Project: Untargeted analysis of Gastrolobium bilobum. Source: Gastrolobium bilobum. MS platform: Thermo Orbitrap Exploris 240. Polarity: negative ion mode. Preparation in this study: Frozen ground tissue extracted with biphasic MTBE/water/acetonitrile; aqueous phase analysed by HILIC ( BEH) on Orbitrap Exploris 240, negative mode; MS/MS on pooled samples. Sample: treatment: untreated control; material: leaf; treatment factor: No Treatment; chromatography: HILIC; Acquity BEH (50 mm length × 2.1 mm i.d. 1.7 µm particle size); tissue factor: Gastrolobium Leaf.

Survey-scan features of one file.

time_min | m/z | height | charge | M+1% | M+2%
1.98 | 188.9419 | 5.1e4 | - | - | -
1.98 | 193.0717 | 6.2e5 | - | - | -
1.98 | 187.9418 | 5.9e5 | - | - | -
1.98 | 163.0612 | 4.5e5 | - | - | -
1.98 | 274.9739 | 4.0e5 | - | - | -
1.98 | 129.9758 | 3.6e5 | - | - | -
1.98 | 105.0193 | 2.5e5 | - | - | -
1.98 | 191.0561 | 2.4e5 | - | - | -
1.98 | 217.0330 | 2.0e5 | - | - | -
1.98 | 217.1194 | 1.7e5 | - | - | -
1.98 | 173.0094 | 1.3e5 | - | - | -
1.98 | 233.9295 | 1.2e5 | - | - | -
1.98 | 130.0510 | 1.2e5 | - | - | -
1.98 | 99.0088 | 1.2e5 | - | - | -
1.98 | 261.9254 | 9.7e4 | - | - | -
1.98 | 259.9248 | 8.7e4 | - | - | -
1.98 | 142.9818 | 8.6e4 | - | - | -
1.98 | 237.0253 | 8.1e4 | - | - | -
1.98 | 181.0718 | 7.7e4 | - | - | -
1.98 | 233.9707 | 7.2e4 | - | - | -
1.98 | 258.9257 | 6.6e4 | - | - | -
1.98 | 255.9269 | 6.0e4 | - | - | -
1.98 | 343.9687 | 5.6e4 | - | - | -
1.98 | 157.0118 | 5.5e4 | - | - | -
1.98 | 119.0350 | 4.7e4 | - | - | -
1.99 | 232.9312 | 5.6e5 | 1 | 20 | -
1.99 | 229.9372 | 2.9e5 | - | - | -
1.99 | 172.9579 | 1.2e5 | - | - | -
1.99 | 218.9636 | 1.2e5 | - | - | -
1.99 | 182.9778 | 7.2e4 | - | - | -
1.99 | 145.0143 | 6.7e4 | - | - | -
1.99 | 192.0231 | 6.1e4 | - | - | -
1.99 | 198.0385 | 5.5e4 | - | - | -
1.99 | 189.9969 | 5.5e4 | - | - | -
1.99 | 195.0333 | 5.3e4 | - | - | -
1.99 | 165.0225 | 4.9e4 | - | - | -
1.99 | 144.0302 | 2.0e5 | - | - | -
1.99 | 212.0177 | 1.0e5 | - | - | -
1.99 | 57.9757 | 5.1e4 | - | - | -
1.99 | 88.0040 | 4.8e4 | - | - | -
2.00 | 146.9386 | 1.8e5 | - | - | -
2.00 | 307.0669 | 1.0e5 | - | - | -
2.00 | 333.9382 | 4.7e4 | - | - | -
2.00 | 530.8658 | 6.8e4 | - | - | -
2.00 | 258.9158 | 2.0e5 | - | - | -
2.00 | 462.8781 | 1.1e5 | - | - | -
2.00 | 384.8618 | 5.5e4 | - | - | -
2.01 | 190.9284 | 4.8e5 | - | - | -
2.01 | 210.0078 | 6.1e4 | - | - | -
2.01 | 230.9984 | 6.6e4 | - | - | -
2.01 | 243.0179 | 3.7e5 | - | - | -
2.01 | 311.0055 | 3.2e5 | - | - | -
2.02 | 397.0963 | 2.5e5 | 1 | 13 | -
2.02 | 319.0803 | 1.1e5 | - | - | -
2.02 | 180.8997 | 6.3e4 | - | - | -
2.02 | 131.0350 | 5.2e4 | - | - | -
2.02 | 329.1090 | 5.8e5 | 1 | 15 | -
2.02 | 275.0540 | 3.1e5 | - | - | -
2.02 | 353.0703 | 3.1e5 | 1 | 17 | -
2.02 | 285.0827 | 1.8e5 | - | - | -
2.02 | 346.0991 | 1.7e5 | - | - | -
2.02 | 277.0530 | 1.1e5 | - | - | -
2.02 | 174.0773 | 8.8e4 | - | - | -
2.02 | 119.0350 | 6.9e4 | - | - | -
2.02 | 89.0244 | 6.0e5 | - | - | -
2.02 | 302.0729 | 3.5e5 | - | - | -
2.02 | 283.1035 | 1.5e5 | - | - | -
2.02 | 101.0244 | 6.3e4 | - | - | -
2.02 | 433.1564 | 6.2e4 | - | - | -
2.02 | 389.1301 | 5.4e4 | - | - | -
2.02 | 241.0817 | 4.8e4 | - | - | -
2.02 | 358.1356 | 3.6e5 | - | - | -
2.02 | 373.1352 | 5.9e5 | 1 | 19 | -
2.02 | 259.0911 | 4.1e5 | 1 | 12 | -
2.02 | 327.1298 | 3.3e5 | - | - | -
2.02 | 441.1226 | 2.0e5 | 1 | 16 | -
2.02 | 390.1253 | 1.6e5 | - | - | -
2.02 | 446.1882 | 1.5e5 | - | - | -
2.02 | 402.1617 | 1.2e5 | - | - | -
2.02 | 363.1063 | 1.1e5 | - | - | -
2.02 | 302.0472 | 1.0e5 | - | - | -
2.02 | 353.9507 | 5.5e4 | - | - | -
2.02 | 100.9049 | 5.2e4 | - | - | -
2.02 | 326.9667 | 4.8e4 | - | - | -
2.03 | 254.0258 | 4.0e5 | 1 | 10 | -
2.03 | 322.0133 | 2.4e5 | - | - | -
2.03 | 258.9789 | 1.6e5 | - | - | -
2.03 | 390.0007 | 1.4e5 | - | - | -
2.03 | 371.1196 | 9.9e4 | - | - | -
2.03 | 234.0231 | 9.9e4 | - | - | -
2.03 | 173.0091 | 9.5e4 | - | - | -
2.03 | 217.9758 | 8.0e4 | - | - | -
2.03 | 457.9884 | 7.2e4 | - | - | -
2.03 | 215.9494 | 6.9e4 | - | - | -
2.03 | 263.9812 | 6.4e4 | - | - | -
2.03 | 290.0859 | 6.1e4 | - | - | -
2.03 | 294.0444 | 6.0e4 | - | - | -
2.03 | 395.0658 | 5.5e4 | - | - | -
2.03 | 237.0253 | 5.1e4 | - | - | -
2.03 | 327.0789 | 4.7e4 | - | - | -
2.03 | 304.0342 | 8.5e4 | - | - | -
2.03 | 182.9777 | 7.7e4 | - | - | -
2.03 | 227.0587 | 7.3e4 | - | - | -
2.03 | 269.0878 | 2.3e5 | - | - | -
2.03 | 332.0837 | 5.8e4 | - | - | -
2.03 | 305.0646 | 5.7e4 | - | - | -
2.04 | 217.0830 | 3.9e5 | 1 | 8 | -
2.04 | 239.0657 | 1.4e5 | - | - | -
2.04 | 375.0398 | 5.9e4 | - | - | -
2.04 | 307.0524 | 7.5e4 | - | - | -
2.05 | 344.0402 | 2.8e5 | 1 | 18 | -
2.05 | 197.9631 | 1.9e5 | - | - | -
2.05 | 180.8997 | 5.9e4 | - | - | -
2.05 | 520.9103 | 5.2e4 | - | - | -
2.05 | 435.8941 | 1.5e5 | - | - | -
2.05 | 250.0180 | 5.1e4 | - | - | -
2.06 | 68.9959 | 1.1e5 | - | - | -
2.06 | 264.9344 | 5.8e4 | - | - | -
2.06 | 368.9080 | 7.7e4 | - | - | -
2.06 | 203.1037 | 5.8e4 | - | - | -
2.06 | 146.9660 | 4.2e5 | - | - | -
2.06 | 184.9929 | 5.6e4 | - | - | -
2.07 | 93.0079 | 5.2e5 | - | - | -
2.07 | 250.0310 | 6.0e4 | - | - | -
2.07 | 160.0616 | 1.6e5 | - | - | -
2.07 | 228.0490 | 5.3e4 | - | - | -
2.07 | 377.0858 | 4.3e5 | 1 | 16 | 29
2.07 | 118.9925 | 1.8e5 | - | - | -
2.07 | 533.1722 | 1.4e5 | 1 | 29 | -
2.07 | 491.1619 | 9.3e4 | - | - | -
2.07 | 174.9561 | 7.6e4 | - | - | -
2.07 | 349.8671 | 6.6e4 | - | - | -
2.07 | 505.0986 | 6.2e4 | - | - | -
2.07 | 503.8813 | 5.4e4 | - | - | -
2.07 | 533.1358 | 5.3e4 | - | - | -
2.07 | 417.8547 | 5.0e4 | - | - | -
2.08 | 341.1090 | 3.8e5 | 1 | 14 | -
2.08 | 523.0893 | 1.3e5 | - | - | -
2.08 | 431.1405 | 5.7e4 | - | - | -
2.08 | 418.1203 | 3.7e5 | 1 | 18 | -
2.08 | 367.9065 | 3.7e5 | - | - | -
2.08 | 469.1174 | 2.8e5 | - | - | -
2.08 | 215.0328 | 2.6e5 | - | - | -
2.08 | 242.0518 | 2.0e5 | - | - | -
2.08 | 391.1013 | 1.6e5 | - | - | -
2.08 | 293.0490 | 1.6e5 | - | - | -
2.08 | 355.1247 | 1.5e5 | - | - | -
2.08 | 547.1878 | 9.7e4 | - | - | -
2.08 | 217.0298 | 8.1e4 | - | - | -
2.08 | 393.0984 | 6.9e4 | - | - | -
2.08 | 188.9331 | 5.2e4 | - | - | -
2.09 | 371.1195 | 2.1e5 | - | - | -
2.09 | 259.0435 | 3.8e5 | - | - | -
2.09 | 68.9958 | 1.1e5 | - | - | -
2.09 | 327.0311 | 7.0e4 | - | - | -
2.09 | 276.0337 | 3.6e5 | 1 | 11 | -
2.09 | 376.1098 | 2.9e5 | - | - | -
2.09 | 349.0906 | 1.4e5 | - | - | -
2.09 | 182.9993 | 6.6e4 | - | - | -
2.10 | 359.1196 | 5.3e5 | 1 | 13 | -
2.10 | 427.1071 | 2.4e5 | - | - | -
2.10 | 349.0754 | 1.1e5 | - | - | -
2.10 | 505.1776 | 1.0e5 | - | - | -
2.10 | 378.1039 | 5.1e4 | - | - | -
2.10 | 189.0881 | 1.6e5 | - | - | -
2.10 | 417.0117 | 6.6e4 | - | - | -
2.10 | 281.0878 | 4.4e5 | 1 | 10 | -
2.10 | 459.1833 | 1.9e5 | - | - | -
2.10 | 459.0436 | 6.7e4 | - | - | -
2.10 | 290.9922 | 6.5e4 | - | - | -
2.10 | 421.9647 | 4.9e4 | - | - | -
2.10 | 230.0394 | 4.5e5 | - | - | -
2.10 | 281.0368 | 3.8e5 | - | - | -
2.10 | 449.0878 | 1.5e5 | - | - | -
2.10 | 349.0240 | 1.5e5 | - | - | -
2.10 | 391.0557 | 1.4e5 | - | - | -
2.10 | 325.1254 | 1.3e5 | - | - | -
2.10 | 193.0353 | 1.2e5 | - | - | -
2.10 | 359.1074 | 1.1e5 | - | - | -
2.10 | 203.1037 | 1.1e5 | - | - | -
2.10 | 203.0206 | 7.4e4 | - | - | -
2.10 | 128.0353 | 6.3e4 | - | - | -
2.10 | 549.1515 | 5.9e4 | - | - | -
2.10 | 194.9886 | 5.0e4 | - | - | -
2.10 | 273.0208 | 4.9e4 | - | - | -
2.11 | 291.1310 | 4.8e5 | - | - | -
2.11 | 381.1005 | 3.6e5 | - | - | -
2.11 | 285.9899 | 3.1e5 | 1 | 20 | -
2.11 | 127.0513 | 3.0e5 | - | - | -
2.11 | 329.0579 | 1.6e5 | - | - | -
2.11 | 68.9959 | 9.1e4 | - | - | -
2.11 | 239.0650 | 7.4e4 | - | - | -
2.11 | 432.0592 | 6.9e4 | - | - | -
2.11 | 268.9635 | 6.2e4 | - | - | -
2.11 | 229.0230 | 5.9e4 | - | - | -
2.11 | 109.0407 | 4.9e4 | - | - | -
2.11 | 146.0590 | 4.8e4 | - | - | -
2.11 | 89.0244 | 5.2e5 | - | - | -
2.11 | 133.0142 | 2.5e5 | - | - | -
2.11 | 319.0269 | 7.0e4 | - | - | -
